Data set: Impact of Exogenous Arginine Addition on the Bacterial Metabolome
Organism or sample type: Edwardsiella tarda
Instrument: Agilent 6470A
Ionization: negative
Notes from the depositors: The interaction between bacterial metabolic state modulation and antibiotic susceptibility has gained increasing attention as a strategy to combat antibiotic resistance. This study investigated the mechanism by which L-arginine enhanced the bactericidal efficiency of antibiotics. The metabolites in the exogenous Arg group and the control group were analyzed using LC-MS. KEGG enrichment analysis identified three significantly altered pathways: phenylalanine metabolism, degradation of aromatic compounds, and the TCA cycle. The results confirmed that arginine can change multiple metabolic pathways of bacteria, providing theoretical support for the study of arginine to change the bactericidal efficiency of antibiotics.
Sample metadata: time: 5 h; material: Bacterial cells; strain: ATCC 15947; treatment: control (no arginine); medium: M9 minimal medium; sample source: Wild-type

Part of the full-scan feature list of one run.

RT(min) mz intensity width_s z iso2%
0.11 204.9663 9.4e5 15 - -
0.11 105.0180 8.6e5 14 - -
0.19 250.8579 5.2e6 9 - -
0.19 468.8091 2.7e6 6 - -
0.19 439.8059 2.2e6 6 1 -
0.19 310.8789 1.4e6 9 - -
0.19 513.8068 9.4e5 6 - -
0.19 264.8737 8.5e5 8 - -
0.19 413.7907 8.3e5 7 - -
0.19 422.7877 6.8e5 7 - -
0.19 539.7146 6.7e5 5 - -
0.20 351.8817 6.1e6 7 1 -
0.20 395.7798 5.0e6 6 - -
0.20 293.8764 4.5e6 7 - -
0.20 278.8528 4.3e6 10 - -
0.20 424.7829 3.7e6 6 1 -
0.20 498.7835 3.0e6 6 - -
0.20 279.8608 2.4e6 7 - -
0.20 324.8580 2.1e6 7 - -
0.20 541.7102 2.0e6 6 1 25
0.20 410.8034 1.7e6 6 - -
0.20 396.7885 1.5e6 6 - -
0.20 469.7802 1.4e6 6 - -
0.20 441.7859 1.4e6 6 - -
0.20 484.8046 1.3e6 6 - -
0.20 512.7069 1.1e6 6 - -
0.20 367.7852 1.1e6 7 - -
0.20 337.9024 9.7e5 8 - -
0.20 495.8166 8.4e5 5 - -
0.20 454.7885 8.3e5 5 - -
0.20 556.7362 6.4e5 5 - -
0.21 393.7847 1.2e6 6 - -
0.21 295.0665 1.0e6 18 - -
0.21 308.8993 8.6e5 8 - -
0.21 381.8008 6.6e5 6 - -
0.23 293.0875 7.0e5 19 - -
0.23 293.0511 6.7e5 18 - -
0.23 339.8760 6.4e5 5 - -
0.24 265.0562 3.0e6 18 - -
0.24 183.9122 3.0e6 6 - -
0.24 151.9402 2.3e6 9 - -
0.24 324.8945 2.3e6 6 - -
0.24 267.0719 1.5e6 17 - -
0.24 235.0453 1.1e6 21 - -
0.24 140.9850 8.9e5 9 - -
0.24 390.8662 7.5e5 8 - -
0.24 239.0768 7.5e5 18 - -
0.24 146.9599 7.3e5 5 - -
0.24 309.0823 7.0e5 19 - -
0.24 304.9136 6.4e5 3 - -
0.33 186.0523 1.2e6 17 - -
0.34 147.0287 1.0e6 32 - -
0.34 109.9996 9.1e5 17 - -
0.35 172.0365 1.6e6 17 - -
0.35 115.0750 8.9e5 17 - -
0.35 146.0235 6.8e5 17 - -
0.35 100.9866 6.6e5 17 - -
0.36 116.0102 4.1e6 18 1 -
0.36 156.0416 1.9e6 17 1 -
0.36 174.0522 7.5e5 17 - -
0.37 115.0023 4.0e6 18 - -
0.37 112.0153 3.6e6 18 1 -
0.37 187.0238 3.4e6 18 1 -
0.37 199.0238 9.6e5 17 - -
0.37 141.0907 7.1e5 17 - -
0.38 203.0188 7.6e5 31 - -
0.39 108.0203 1.8e6 18 - -
0.39 160.0364 7.5e5 17 - -
0.41 238.0687 1.2e6 16 - -
0.42 128.0341 4.7e6 32 - -
0.42 169.0132 3.4e6 18 - -
0.42 125.9946 2.9e6 15 - -
0.42 145.0129 2.5e6 17 - -
0.42 220.1460 2.1e6 17 - -
0.42 124.0153 1.9e6 18 - -
0.42 154.9974 1.6e6 17 - -
0.42 112.0390 1.5e6 18 - -
0.42 175.0235 1.5e6 19 - -
0.42 185.0081 1.4e6 16 1 -
0.42 130.0257 1.4e6 17 - -
0.42 144.0050 1.3e6 16 - -
0.42 156.0051 1.3e6 17 - -
0.42 154.0259 1.3e6 17 - -
0.42 158.0208 1.3e6 17 - -
0.42 113.9944 1.1e6 17 - -
0.42 173.0079 1.1e6 17 - -
0.42 217.0346 8.9e5 32 - -
0.42 130.0214 8.2e5 31 - -
0.42 124.0390 8.0e5 18 - -
0.42 126.0547 7.6e5 18 - -
0.42 180.0292 6.7e5 17 - -
0.43 188.0316 8.2e5 17 - -
0.43 142.9972 1.3e6 17 - -
0.43 128.0101 1.2e6 17 - -
0.44 112.9868 5.4e6 17 - -
0.44 129.0907 1.1e6 17 - -
0.47 114.0546 7.2e5 16 - -
0.47 130.9972 6.8e5 16 - -
0.49 255.2323 1.1e6 17 - -
0.49 113.0342 6.6e5 17 - -
